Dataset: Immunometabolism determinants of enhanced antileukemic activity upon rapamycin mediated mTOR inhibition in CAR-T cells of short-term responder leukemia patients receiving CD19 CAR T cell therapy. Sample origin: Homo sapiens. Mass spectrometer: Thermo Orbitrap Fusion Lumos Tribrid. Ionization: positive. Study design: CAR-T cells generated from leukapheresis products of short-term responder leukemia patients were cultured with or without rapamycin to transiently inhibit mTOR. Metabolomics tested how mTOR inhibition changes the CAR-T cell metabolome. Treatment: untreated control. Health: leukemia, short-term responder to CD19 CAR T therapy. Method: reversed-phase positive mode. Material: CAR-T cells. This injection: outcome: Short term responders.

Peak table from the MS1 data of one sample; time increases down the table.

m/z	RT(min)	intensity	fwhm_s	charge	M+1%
729.950	9.73	4.4e5	3	-	-
1240.382	9.73	4.2e5	4	-	-
1275.652	9.73	3.4e5	2	-	-
988.714	9.74	1.7e6	4	-	-
130.159	9.74	1.5e6	4	-	-
618.450	9.74	1.3e6	5	-	-
638.330	9.74	1.2e6	4	-	-
549.511	9.74	9.8e5	4	-	-
549.400	9.74	9.1e5	3	3	53
987.712	9.74	8.5e5	3	-	-
1234.637	9.74	8.3e5	4	2	190
1234.386	9.74	5.2e5	3	-	-
1020.321	9.74	4.0e5	4	-	-
998.896	9.74	3.3e5	5	-	-
918.265	9.74	3.3e5	4	3	127
752.527	9.74	3.1e5	4	-	-
752.383	9.74	3.8e5	4	-	-
918.098	9.74	3.3e5	2	3	93
787.229	9.76	3.5e5	3	-	-
118.086	9.78	1.2e6	4	-	-
246.170	9.78	4.7e5	8	-	-
283.175	9.81	1.7e6	5	1	14
300.202	9.81	1.6e6	6	1	13
305.157	9.81	4.9e5	5	-	-
328.233	9.81	3.5e5	4	-	-
316.212	9.82	7.6e5	4	1	17
130.159	9.83	2.1e6	7	1	9
113.964	9.83	1.7e6	97	-	-
118.086	9.84	1.3e6	31	-	-
314.181	9.84	3.7e5	4	-	-
139.075	9.86	3.6e5	64	-	-
125.986	9.90	7.2e5	9	-	-
138.091	9.93	1.4e6	12	-	-
327.201	9.98	1.3e6	5	1	11
349.183	9.98	3.3e5	4	-	-
457.266	9.98	2.9e5	6	1	25
123.040	9.99	3.7e5	6	-	-
358.207	10.03	5.4e5	5	1	15
113.096	10.03	2.9e5	6	-	-
125.060	10.04	6.2e5	6	-	-
123.080	10.05	5.8e5	42	-	-
111.020	10.07	4.5e5	36	-	-
102.034	10.07	3.3e5	47	-	-
372.186	10.08	2.9e5	5	1	19
115.075	10.09	8.1e5	7	1	8
248.222	10.09	5.1e5	4	1	18
125.986	10.11	6.6e5	2	-	-
139.982	10.13	1.6e6	34	-	-
448.275	10.13	2.9e5	6	1	26
371.227	10.14	8.4e5	4	1	16
209.079	10.16	2.9e5	24	-	-
123.080	10.17	6.6e5	5	-	-
402.233	10.18	5.6e5	5	1	17
125.986	10.22	6.3e5	5	-	-
123.040	10.22	3.9e5	18	-	-
123.080	10.24	6.4e5	4	-	-
149.023	10.26	3.5e5	22	-	-
415.254	10.27	5.0e5	5	1	19
215.125	10.29	1.1e6	8	1	9
123.080	10.29	7.4e5	3	-	-
259.116	10.30	4.9e5	5	1	19
193.143	10.30	3.0e5	8	-	-
446.259	10.31	4.8e5	6	1	22
118.086	10.35	1.2e6	7	-	-
123.080	10.36	7.2e5	4	-	-
199.988	10.39	5.9e5	193	-	-
459.280	10.39	4.8e5	5	1	22
125.986	10.43	7.1e5	112	-	-
490.286	10.43	5.0e5	6	1	24
118.086	10.46	1.1e6	7	-	-
170.118	10.47	4.1e5	6	-	-
503.306	10.48	3.1e5	4	-	-
240.181	10.50	7.7e5	4	-	-
868.368	10.50	3.8e5	4	2	82
830.507	10.51	4.7e5	3	-	-
996.407	10.51	4.0e5	2	-	-
996.607	10.51	3.8e5	2	-	-
712.149	10.51	3.8e5	4	-	-
905.916	10.51	3.5e5	4	-	-
766.623	10.51	3.5e5	6	-	-
830.674	10.51	3.1e5	3	-	-
766.700	10.52	6.1e5	3	-	-
996.506	10.52	3.0e5	3	-	-
711.936	10.52	2.9e5	6	-	-
779.701	10.53	9.8e5	6	-	-
857.470	10.53	8.5e5	4	-	-
779.610	10.53	8.5e5	6	-	-
952.409	10.53	7.4e5	4	3	136
1071.208	10.53	5.4e5	3	2	155
1224.380	10.53	4.2e5	5	-	-
534.312	10.53	3.9e5	5	1	28
660.057	10.53	3.1e5	3	-	-
857.569	10.54	1.1e6	4	-	-
857.369	10.54	1.1e6	5	-	-
714.726	10.54	1.1e6	5	-	-
779.427	10.54	1.0e6	3	-	-
1071.459	10.54	9.5e5	4	-	-
714.643	10.54	8.6e5	5	-	-
952.520	10.54	8.4e5	6	-	-
714.559	10.54	7.7e5	4	3	90
779.883	10.54	6.8e5	4	-	-
779.792	10.54	6.7e5	5	-	-
1071.334	10.54	6.4e5	6	2	110
779.335	10.54	5.9e5	5	-	-
952.297	10.54	5.9e5	3	3	176
952.855	10.54	5.5e5	4	-	-
857.169	10.54	5.3e5	4	2	145
766.777	10.54	4.5e5	3	-	-
659.748	10.54	4.2e5	6	-	-
659.670	10.54	4.0e5	3	-	-
1071.960	10.54	3.6e5	4	-	-
779.244	10.54	3.6e5	4	-	-
1224.236	10.54	3.4e5	3	-	-
1224.522	10.54	3.3e5	4	-	-
857.870	10.54	3.2e5	4	-	-
873.676	10.54	2.9e5	3	-	-
779.519	10.55	1.0e6	4	-	-
857.270	10.55	6.9e5	4	2	59
714.475	10.55	6.1e5	3	3	145
1071.584	10.55	6.0e5	6	-	-
659.902	10.55	5.2e5	3	-	-
659.825	10.55	5.2e5	4	-	-
857.068	10.55	4.1e5	4	-	-
715.061	10.55	3.9e5	4	-	-
659.979	10.55	3.7e5	4	-	-
714.393	10.55	3.4e5	4	-	-
1224.667	10.55	3.2e5	6	-	-
564.359	10.57	1.9e6	5	1	32
547.332	10.57	3.2e5	4	-	-
578.338	10.62	3.5e5	5	1	33
118.086	10.63	1.1e6	5	-	-
306.191	10.63	6.3e5	33	-	-
450.270	10.63	3.9e5	6	1	30
608.385	10.65	1.7e6	5	1	25
123.080	10.65	9.9e5	18	-	-
284.207	10.69	4.1e5	5	-	-
283.115	10.70	5.3e5	36	-	-
622.364	10.70	3.2e5	4	1	36
652.411	10.72	1.2e6	5	1	32
278.160	10.72	3.4e5	28	-	-
123.080	10.73	1.2e6	4	-	-
167.013	10.76	5.3e5	214	-	-
450.270	10.77	4.1e5	6	1	27
118.086	10.79	1.0e6	4	-	-
357.236	10.79	7.4e5	4	2	30
696.437	10.79	5.7e5	4	1	35
348.722	10.79	4.3e5	6	-	-
237.148	10.80	1.2e6	6	1	20
169.977	10.80	9.4e5	196	-	-
111.080	10.80	9.4e5	8	-	-
137.096	10.85	4.8e5	36	-	-
379.249	10.86	8.9e5	5	2	43
370.735	10.86	5.9e5	4	2	44
740.463	10.86	3.2e5	5	1	37
118.086	10.87	1.0e6	135	-	-
123.080	10.88	1.6e6	15	-	-
401.262	10.91	8.0e5	5	2	48
218.139	10.91	5.6e5	6	-	-
392.749	10.91	5.3e5	4	2	31
285.131	10.94	6.5e5	18	-	-
245.138	10.94	6.0e5	6	-	-
251.185	10.97	1.0e6	7	1	11
423.275	10.97	8.3e5	5	2	42
111.020	10.97	8.2e5	45	-	-
273.167	10.98	1.5e6	7	1	11
294.191	10.98	5.6e5	32	-	-
271.115	10.99	1.0e6	36	-	-
218.212	10.99	8.3e5	4	-	-
128.951	10.99	7.8e5	98	-	-
436.775	10.99	3.0e5	4	-	-
217.106	11.00	3.2e5	6	-	-
445.288	11.01	7.4e5	4	2	45
324.202	11.01	4.1e5	23	-	-
287.147	11.01	3.1e5	13	-	-
352.233	11.03	1.1e6	30	-	-
274.201	11.03	3.9e5	13	-	-
223.094	11.04	3.9e5	10	-	-
201.112	11.05	4.3e5	6	-	-
299.110	11.07	1.8e6	4	1	15
294.155	11.07	9.3e5	4	-	-
322.186	11.07	5.4e5	6	-	-
467.301	11.07	4.6e5	5	2	44
277.128	11.07	4.5e5	4	-	-
299.149	11.08	5.3e5	11	-	-
123.040	11.08	3.9e5	163	-	-
109.101	11.09	1.3e6	7	1	12
321.131	11.09	6.5e5	9	-	-
186.222	11.11	1.3e6	4	1	15
489.314	11.11	4.4e5	5	2	47
144.175	11.11	2.9e5	4	-	-
392.228	11.13	6.1e5	6	1	17
219.138	11.15	3.8e5	8	-	-
274.165	11.16	8.8e5	22	1	15
434.275	11.16	6.9e5	6	1	28
279.120	11.17	5.2e5	15	-	-
123.080	11.23	1.7e6	14	-	-
163.133	11.29	1.2e6	5	-	-
185.115	11.29	6.5e5	4	-	-
290.196	11.30	6.8e5	17	-	-
244.154	11.30	3.6e5	27	-	-
